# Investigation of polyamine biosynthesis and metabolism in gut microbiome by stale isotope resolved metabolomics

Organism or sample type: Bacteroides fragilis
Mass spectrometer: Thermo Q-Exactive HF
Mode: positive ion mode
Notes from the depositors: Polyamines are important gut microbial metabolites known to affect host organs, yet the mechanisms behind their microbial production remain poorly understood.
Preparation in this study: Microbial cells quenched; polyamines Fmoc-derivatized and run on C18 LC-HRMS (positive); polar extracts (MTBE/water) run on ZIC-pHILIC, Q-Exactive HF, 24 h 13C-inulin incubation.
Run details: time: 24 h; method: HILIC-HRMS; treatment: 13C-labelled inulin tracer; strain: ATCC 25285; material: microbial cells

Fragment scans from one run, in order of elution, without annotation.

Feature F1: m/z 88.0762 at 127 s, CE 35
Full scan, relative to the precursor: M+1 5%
mz,intensity
88.076,100
70.066,1
53.975,1
63.078,1

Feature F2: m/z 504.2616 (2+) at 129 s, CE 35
mz,intensity
70.066,100
187.108,88
244.129,81
129.102,57
155.081,48
127.087,38
86.097,38
72.081,31
171.076,30
467.348,27
84.081,21
147.076,19
217.118,16
102.092,15
229.155,14
203.102,13
509.236,13
86.061,13
120.081,13
268.129,13
215.139,12
468.351,12
247.111,11
201.123,11
143.081,11
339.166,11
665.326,10
116.071,10

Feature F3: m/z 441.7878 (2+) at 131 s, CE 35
mz,intensity
70.066,100
216.123,42
230.113,35
202.107,32
441.787,30
102.092,29
123.117,29
86.097,23
187.107,21
155.081,21
334.727,20
127.087,20
169.133,20
341.324,19
215.139,18
110.071,17
244.129,17
84.081,16
335.229,14
197.128,14
159.065,13
72.081,13
229.154,13
217.117,13
156.077,12
284.683,11
227.102,11
120.081,11

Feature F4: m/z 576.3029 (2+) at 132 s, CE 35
mz,intensity
314.171,100
217.118,89
110.072,82
251.150,74
211.144,72
183.149,71
223.155,70
235.119,49
266.125,38
363.177,37
171.076,36
326.207,33
119.086,33
86.097,31
314.651,26
116.071,25
155.093,21
155.082,21
178.134,19
86.061,19
244.129,19
838.432,18
127.087,18
249.098,18
229.118,17
187.108,17
226.119,16
120.081,16

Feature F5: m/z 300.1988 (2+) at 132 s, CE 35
mz,intensity
155.081,100
127.087,100
193.138,91
70.066,80
86.097,72
216.123,71
143.094,59
123.117,59
202.107,58
102.092,58
72.081,39
300.199,35
118.086,30
197.128,28
250.154,27
116.071,27
159.065,24
132.102,22
81.070,22
302.196,21
226.119,20
244.129,20
84.081,20
89.060,18
84.045,17
193.640,17
133.086,16
169.097,16

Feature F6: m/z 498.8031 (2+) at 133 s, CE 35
mz,intensity
70.066,100
216.123,66
187.108,34
155.082,33
202.107,32
127.087,29
244.129,28
110.072,23
123.117,21
391.743,21
157.097,19
84.081,18
159.065,18
86.097,15
217.118,15
284.683,15
498.802,11
392.156,11
285.182,10
72.081,10
335.135,10
102.092,9
156.077,9
392.245,9
86.061,8
84.045,8
699.404,8
474.210,8

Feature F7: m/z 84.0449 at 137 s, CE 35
mz,intensity
84.045,100
56.050,43
65.077,2
62.885,2

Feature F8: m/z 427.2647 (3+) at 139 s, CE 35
mz,intensity
202.107,100
216.123,81
229.001,77
123.117,57
143.094,42
214.986,42
250.154,29
184.133,26
159.065,23
265.074,23
281.069,23
284.683,22
213.006,21
297.064,20
285.183,19
284.185,19
145.050,18
355.890,18
215.139,17
244.129,16
284.517,12
197.012,12
699.405,12
245.150,11
324.216,10
356.225,10
295.084,10
198.991,10

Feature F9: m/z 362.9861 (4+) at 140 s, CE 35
mz,intensity
202.107,100
123.117,61
300.289,58
102.092,46
143.094,38
256.263,29
312.714,28
340.321,26
216.123,25
283.263,21
302.196,20
284.186,19
184.133,19
145.049,16
312.253,15
193.138,14
284.683,14
245.150,12
485.285,12
140.144,11
301.293,11
250.154,10
541.350,10
341.244,9
171.126,9
212.164,9
285.181,9
585.376,9

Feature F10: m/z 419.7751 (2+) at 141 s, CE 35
mz,intensity
202.107,100
216.123,86
123.117,83
70.066,66
312.714,63
419.775,38
171.126,37
84.081,32
357.356,31
140.143,28
149.023,27
86.097,27
313.216,26
159.065,21
284.186,20
341.243,19
81.070,18
212.165,16
102.092,16
72.081,15
71.086,15
541.347,15
155.082,15
145.050,14
230.114,13
127.087,12
203.111,11
313.329,11

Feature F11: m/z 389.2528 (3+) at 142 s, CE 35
mz,intensity
202.107,100
123.117,60
216.123,51
143.094,49
102.092,38
193.138,33
317.880,32
84.081,27
250.154,27
284.683,24
184.133,23
284.186,22
81.070,21
145.049,19
129.102,16
159.065,16
86.097,15
334.727,14
285.183,14
245.149,13
318.215,12
184.170,11
302.196,10
389.257,10
324.217,10
585.376,9
485.286,9
328.321,9

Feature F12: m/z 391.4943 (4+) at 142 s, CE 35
mz,intensity
149.023,100
202.107,46
216.123,32
123.117,23
143.094,21
184.133,13
167.034,11
284.683,10
250.154,10
159.065,10
145.049,9
284.185,8
355.186,7
150.027,7
245.149,7
416.228,7
285.183,6
324.216,6
485.286,6
384.737,5
284.517,5
227.138,5
190.125,4
185.055,4
304.881,4
114.565,4
338.215,4
284.434,4

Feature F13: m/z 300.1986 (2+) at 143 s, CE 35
mz,intensity
193.138,100
216.123,86
123.117,78
202.107,75
143.094,75
102.092,68
300.199,41
250.154,38
159.065,34
81.070,29
302.196,26
193.640,22
155.081,21
282.279,21
70.066,20
127.087,17
84.081,17
245.149,16
145.050,15
86.097,13
99.044,13
115.039,12
85.065,12
62.061,12
184.134,12
324.216,12
270.279,12
57.071,11

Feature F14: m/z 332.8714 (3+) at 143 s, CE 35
mz,intensity
202.107,100
123.117,85
216.123,80
143.094,70
173.129,53
314.277,53
156.077,43
86.097,43
81.070,39
95.086,35
250.154,33
185.165,32
159.065,30
237.123,29
145.049,27
72.081,26
84.081,25
201.123,23
416.227,22
184.133,21
261.498,21
157.133,20
245.149,20
190.124,19
235.119,18
114.565,18
129.102,17
74.061,17

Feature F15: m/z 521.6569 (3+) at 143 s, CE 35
mz,intensity
216.123,100
202.107,100
123.117,52
284.185,28
285.181,28
184.133,27
318.129,25
450.284,21
284.683,21
145.049,20
159.065,19
143.094,18
450.618,16
391.743,14
485.286,13
699.405,13
250.154,12
318.166,12
120.081,12
171.077,12
367.259,11
228.123,10
166.159,9
245.150,9
298.201,9
324.217,9
217.127,9
485.359,9

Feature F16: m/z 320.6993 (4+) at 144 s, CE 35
mz,intensity
202.107,100
123.117,76
143.094,75
303.181,58
216.123,54
250.154,25
145.050,24
173.129,24
184.133,21
303.305,20
95.086,20
237.097,19
201.978,19
245.150,18
416.228,17
114.565,15
97.102,15
227.139,15
109.102,14
304.881,14
190.125,13
159.065,13
304.183,12
213.640,12
143.118,11
120.058,11
121.102,9
324.217,9

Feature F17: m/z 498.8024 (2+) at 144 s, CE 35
mz,intensity
216.123,100
202.107,58
123.117,49
391.743,34
70.066,32
159.065,29
84.081,27
284.683,24
285.182,18
284.186,16
498.803,15
392.245,15
81.070,15
699.406,11
102.092,10
485.285,10
187.108,10
304.880,10
184.133,9
143.094,9
145.050,9
291.194,8
155.082,8
217.128,8
127.087,8
244.129,8
115.039,7
250.154,6

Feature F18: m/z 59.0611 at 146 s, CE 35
mz,intensity
59.061,100
58.066,2

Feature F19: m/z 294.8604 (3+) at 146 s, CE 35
mz,intensity
276.144,100
202.107,80
258.134,60
230.139,58
123.117,56
143.094,45
120.081,36
216.123,32
102.092,24
86.097,21
81.070,21
302.196,20
193.139,20
132.102,19
133.065,19
145.050,18
84.081,17
212.128,16
250.154,14
166.086,13
248.149,13
184.133,12
277.148,12
245.150,11
114.566,11
159.065,11
223.487,11
144.102,10

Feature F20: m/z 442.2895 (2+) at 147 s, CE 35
mz,intensity
216.123,100
202.107,89
123.117,79
341.324,73
102.092,68
334.727,49
70.066,42
84.081,38
104.071,37
284.266,35
284.683,32
159.065,32
184.133,28
442.290,27
81.070,26
335.228,22
284.185,21
285.182,19
143.094,19
340.321,19
230.113,18
283.262,17
145.049,16
184.169,14
485.284,14
86.060,13
391.743,13
119.085,12

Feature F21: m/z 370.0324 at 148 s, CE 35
mz,intensity
202.107,100
143.094,53
216.123,41
184.133,27
250.154,26
284.683,20
284.186,19
145.050,18
149.023,15
227.139,14
245.150,12
202.782,12
340.321,11
159.065,10
304.879,10
324.217,8
282.279,8
203.111,8
143.596,7
184.635,7
284.517,7
156.077,7
355.891,6
261.498,6
285.182,6
156.102,6
228.123,6
190.125,5

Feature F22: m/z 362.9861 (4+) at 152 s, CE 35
mz,intensity
202.107,100
123.117,54
300.290,50
102.092,44
143.094,36
216.123,26
256.264,26
340.321,26
184.133,22
283.263,21
302.196,19
284.186,19
312.714,18
145.050,16
284.683,13
193.139,12
541.349,11
285.183,10
312.253,10
485.287,10
245.150,10
140.143,10
212.164,9
171.126,9
203.111,9
341.244,9
324.217,9
227.139,8

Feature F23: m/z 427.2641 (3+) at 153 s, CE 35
mz,intensity
202.107,100
216.123,75
123.117,58
229.001,49
143.094,43
184.133,29
214.986,26
159.065,22
145.050,20
284.683,20
285.183,19
250.154,18
355.891,16
284.185,16
213.006,15
265.074,14
297.064,14
281.069,13
324.217,13
215.139,12
244.129,12
485.285,12
245.150,11
416.227,10
203.111,9
197.012,9
227.139,8
356.225,8

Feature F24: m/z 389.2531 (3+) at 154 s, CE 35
mz,intensity
202.107,100
123.117,58
216.123,53
143.094,36
102.092,36
193.138,29
284.683,27
184.133,27
84.081,24
317.880,24
250.155,21
81.070,21
284.185,21
145.050,19
285.182,17
318.215,17
86.097,15
159.065,15
304.876,14
485.286,13
324.217,13
245.150,13
302.196,12
225.043,12
202.463,12
334.728,11
132.102,11
389.254,10

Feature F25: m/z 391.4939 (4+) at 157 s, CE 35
mz,intensity
149.023,100
202.107,60
216.123,37
143.094,31
123.117,30
284.684,14
250.154,12
145.049,12
184.133,12
132.102,10
159.065,10
167.034,9
416.227,8
285.183,8
284.186,8
245.149,7
485.285,7
324.217,6
261.123,6
203.111,6
284.434,5
150.027,5
227.139,5
143.596,5
384.736,5
355.186,5
261.498,4
699.404,4

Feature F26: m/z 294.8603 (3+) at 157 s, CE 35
mz,intensity
202.107,100
276.144,97
123.117,97
143.094,70
230.139,55
258.134,54
216.123,47
120.081,40
102.092,35
81.070,34
145.049,31
193.138,28
302.195,24
86.097,22
132.102,21
84.081,21
250.154,20
133.065,19
159.065,18
212.128,17
245.150,16
114.565,15
190.125,14
149.023,14
184.133,14
416.228,13
99.044,13
95.086,12

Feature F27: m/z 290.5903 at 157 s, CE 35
mz,intensity
202.107,100
228.232,71
123.117,65
143.094,50
235.052,50
145.050,31
143.118,24
245.150,21
102.092,21
216.123,20
193.139,19
184.133,17
171.113,14
159.076,13
227.139,13
243.146,13
250.155,12
124.120,12
114.565,11
159.065,11
173.128,11
190.125,11
162.076,10
203.111,10
173.092,10
284.186,9
201.123,9
143.596,8

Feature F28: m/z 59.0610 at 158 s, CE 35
mz,intensity
59.061,100
52.964,1

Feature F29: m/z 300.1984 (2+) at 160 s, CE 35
mz,intensity
193.139,100
123.117,74
202.107,70
216.123,62
143.094,61
102.092,53
250.154,34
81.070,28
159.065,25
300.199,25
282.279,23
193.640,23
302.196,22
84.081,17
245.149,16
145.050,14
270.279,13
70.066,12
86.097,12
250.655,11
127.087,10
57.071,10
416.229,10
115.039,10
184.133,10
324.216,10
345.239,10
227.139,9

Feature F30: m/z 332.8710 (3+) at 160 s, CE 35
mz,intensity
202.107,100
143.094,77
123.117,72
216.123,62
86.097,45
132.102,35
173.129,33
81.070,31
156.077,26
145.050,26
190.125,25
250.155,23
416.228,23
95.086,22
314.277,21
159.065,19
84.081,18
245.150,18
237.124,17
185.165,15
114.566,15
184.133,14
227.139,12
244.133,11
120.058,11
261.498,11
102.092,10
223.064,10

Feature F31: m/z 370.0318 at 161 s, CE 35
mz,intensity
202.107,100
143.094,46
216.123,39
145.050,22
284.684,22
250.154,19
284.185,19
184.133,19
245.150,14
285.183,13
227.139,11
190.125,11
324.217,11
203.111,9
243.147,8
228.123,8
149.023,8
340.321,8
284.517,8
184.635,7
159.065,6
156.077,6
132.102,6
143.596,6
156.102,6
140.143,5
261.499,5
284.434,5

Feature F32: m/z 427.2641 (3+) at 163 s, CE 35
mz,intensity
202.107,100
216.123,69
123.117,53
143.094,43
229.001,26
284.683,22
145.050,22
250.154,22
184.133,22
159.065,17
284.186,17
285.183,16
214.986,14
245.149,11
485.287,11
355.891,10
265.074,10
213.006,9
324.217,9
297.064,9
281.069,9
203.111,8
102.092,8
227.139,8
284.517,8
356.225,8
416.228,7
385.237,7

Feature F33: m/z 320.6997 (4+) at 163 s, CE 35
mz,intensity
202.107,100
123.117,74
143.094,67
216.123,42
303.181,31
303.304,21
250.154,20
145.049,20
95.086,18
173.129,16
245.149,15
184.134,14
109.101,14
190.124,14
97.102,13
243.146,12
159.065,12
111.117,12
102.092,12
143.596,11
120.058,10
416.227,10
114.565,10
284.186,10
202.352,9
324.217,9
227.139,9
258.270,9

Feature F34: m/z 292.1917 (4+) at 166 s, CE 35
mz,intensity
202.107,100
123.117,75
143.094,51
81.070,26
145.050,26
216.123,25
193.139,24
102.092,23
304.869,22
302.196,18
184.133,18
84.081,17
114.565,16
132.102,15
245.149,15
247.107,13
120.058,13
284.185,12
324.216,12
202.381,11
416.227,10
150.113,10
229.235,10
203.111,10
159.065,10
124.120,10
162.076,9
227.139,9

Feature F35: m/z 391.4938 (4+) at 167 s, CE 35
mz,intensity
149.023,100
202.107,65
123.117,31
216.123,31
143.094,29
184.133,17
284.683,17
145.050,14
284.185,11
250.154,10
167.034,10
285.181,9
485.286,8
159.065,8
416.227,7
114.565,7
384.736,7
143.596,7
245.149,7
132.102,6
324.217,6
203.111,6
355.187,5
150.027,5
307.165,4
261.124,4
227.139,4
228.123,4

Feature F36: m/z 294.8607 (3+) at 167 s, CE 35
mz,intensity
202.107,100
123.117,76
276.144,53
143.094,50
230.139,36
258.134,35
216.123,35
120.081,29
102.092,28
81.070,28
193.138,28
145.049,22
302.197,18
184.133,17
84.081,16
245.150,15
223.488,14
86.097,14
159.065,13
132.102,13
114.565,13
250.155,12
203.111,12
227.139,11
149.023,10
248.149,10
133.065,10
416.227,9

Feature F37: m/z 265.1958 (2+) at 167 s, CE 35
mz,intensity
102.092,100
304.865,77
120.081,67
346.223,64
265.195,62
81.070,60
110.072,59
123.117,57
159.080,49
202.107,48
247.242,40
248.113,39
215.152,38
145.049,35
97.102,34
246.134,32
84.081,30
249.099,30
69.071,29
55.055,29
135.117,28
109.102,25
70.066,25
83.086,23
304.886,22
389.263,22
72.081,22
164.610,21

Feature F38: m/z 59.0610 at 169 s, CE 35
mz,intensity
59.061,100
56.032,1

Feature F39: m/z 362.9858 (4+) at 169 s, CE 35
mz,intensity
202.107,100
123.117,63
300.289,49
143.094,41
102.092,35
256.263,25
216.123,24
340.320,21
145.049,21
184.133,20
193.138,19
284.185,19
283.263,18
302.196,16
312.714,15
284.683,15
245.150,13
485.285,11
541.349,11
324.217,11
140.143,10
312.254,10
203.111,10
202.415,10
341.243,10
227.139,10
114.565,9
304.875,9

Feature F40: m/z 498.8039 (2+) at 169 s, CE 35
mz,intensity
216.123,100
202.107,84
123.117,59
284.683,35
84.081,31
70.066,27
159.065,25
391.743,23
81.070,23
184.133,19
285.181,19
284.186,17
143.094,15
102.092,15
498.801,14
145.049,14
392.244,13
485.285,13
155.081,11
187.107,10
166.159,9
127.087,8
86.097,8
115.039,8
184.635,7
250.155,7
245.150,7
228.122,7

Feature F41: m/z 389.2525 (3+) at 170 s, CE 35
mz,intensity
202.107,100
123.117,55
143.094,43
216.123,34
84.081,27
184.133,24
102.092,24
145.049,23
193.138,22
81.070,19
223.063,17
285.184,15
284.185,14
225.043,14
299.061,14
284.682,14
317.880,14
132.102,12
334.728,12
250.154,11
245.149,11
159.065,11
324.217,10
86.097,9
203.110,9
227.139,9
585.372,9
485.285,8

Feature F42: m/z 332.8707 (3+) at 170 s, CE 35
mz,intensity
202.107,100
123.117,78
143.094,57
216.123,47
86.097,42
81.070,34
145.049,32
173.128,28
132.102,25
190.124,23
156.077,22
184.133,21
314.277,20
95.086,19
120.058,19
84.081,19
159.065,19
250.154,19
114.565,16
245.149,16
416.227,15
237.123,14
102.092,14
143.596,14
223.063,14
244.132,12
253.129,12
304.866,11

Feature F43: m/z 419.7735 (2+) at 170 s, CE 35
mz,intensity
202.107,100
123.117,81
216.123,52
312.715,51
149.023,35
419.774,33
70.066,32
84.081,28
357.355,28
140.143,26
81.070,26
145.050,22
102.092,18
86.097,16
159.065,16
541.349,16
143.094,16
85.102,15
171.126,13
284.186,13
212.165,12
313.216,12
313.329,11
71.086,11
485.285,10
203.111,10
99.044,9
258.170,9

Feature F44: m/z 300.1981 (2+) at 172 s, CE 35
mz,intensity
193.138,100
202.107,78
123.117,74
143.094,66
216.123,65
102.092,59
300.198,34
81.070,32
159.065,28
250.154,21
302.196,20
245.149,18
193.640,18
145.049,17
86.097,17
282.279,17
70.066,13
114.566,13
85.065,13
84.081,12
155.081,12
200.021,12
270.278,11
127.087,11
58.066,11
57.071,11
324.217,11
99.044,11

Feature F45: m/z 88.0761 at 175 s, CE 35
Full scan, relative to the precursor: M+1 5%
mz,intensity
88.076,100
70.066,4
74.891,1
52.941,1

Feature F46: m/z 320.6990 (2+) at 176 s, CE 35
mz,intensity
202.107,100
123.117,99
81.070,68
143.094,63
95.086,38
83.086,35
97.102,34
145.049,30
303.305,28
69.071,27
303.180,26
173.128,26
216.123,25
111.117,24
84.081,23
114.565,22
109.102,22
120.058,19
67.055,19
57.071,18
70.066,17
184.133,17
121.101,15
135.117,14
258.270,14
102.092,14
227.139,13
243.146,13

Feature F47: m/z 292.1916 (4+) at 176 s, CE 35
mz,intensity
202.107,100
123.117,83
143.094,52
145.049,38
81.070,34
216.123,27
229.236,26
184.133,23
245.149,18
247.108,17
302.196,16
102.092,16
190.125,16
243.146,15
143.596,14
84.081,13
235.051,13
150.112,12
236.055,11
159.066,10
120.058,10
228.102,9
284.186,9
203.110,9
324.217,8
120.082,8
219.161,8
193.138,8

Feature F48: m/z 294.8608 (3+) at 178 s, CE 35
mz,intensity
202.107,100
276.144,98
123.117,74
230.139,69
258.133,65
143.094,63
120.081,49
216.123,37
81.070,35
145.050,31
86.097,31
193.139,22
102.092,20
132.102,20
147.076,20
250.154,20
166.086,19
248.150,18
84.081,18
136.076,17
114.565,16
227.139,15
245.150,14
159.065,13
212.128,13
302.195,13
133.065,12
204.792,12

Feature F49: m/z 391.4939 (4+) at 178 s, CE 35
mz,intensity
149.023,100
202.107,59
123.117,29
216.123,25
143.094,21
145.050,13
284.683,11
184.133,10
167.034,9
250.154,9
285.183,8
284.186,8
159.065,8
114.566,7
203.111,6
485.286,6
143.596,6
245.149,6
324.217,6
416.227,5
150.027,5
227.139,5
355.186,5
384.736,4
228.123,4
156.102,4
132.102,4
307.165,4

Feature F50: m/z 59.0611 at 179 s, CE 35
mz,intensity
59.061,100
55.035,1

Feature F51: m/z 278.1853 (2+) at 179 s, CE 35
mz,intensity
171.125,100
149.023,87
202.107,41
123.117,36
258.170,32
216.123,30
58.066,30
278.185,18
159.065,16
171.627,15
81.070,14
140.143,13
136.076,8
57.071,8
116.071,8
84.081,7
99.044,7
145.049,6
115.039,6
380.280,5
324.217,5
184.133,5
416.228,4
259.173,4
301.212,4
102.092,3
212.165,3
67.055,3
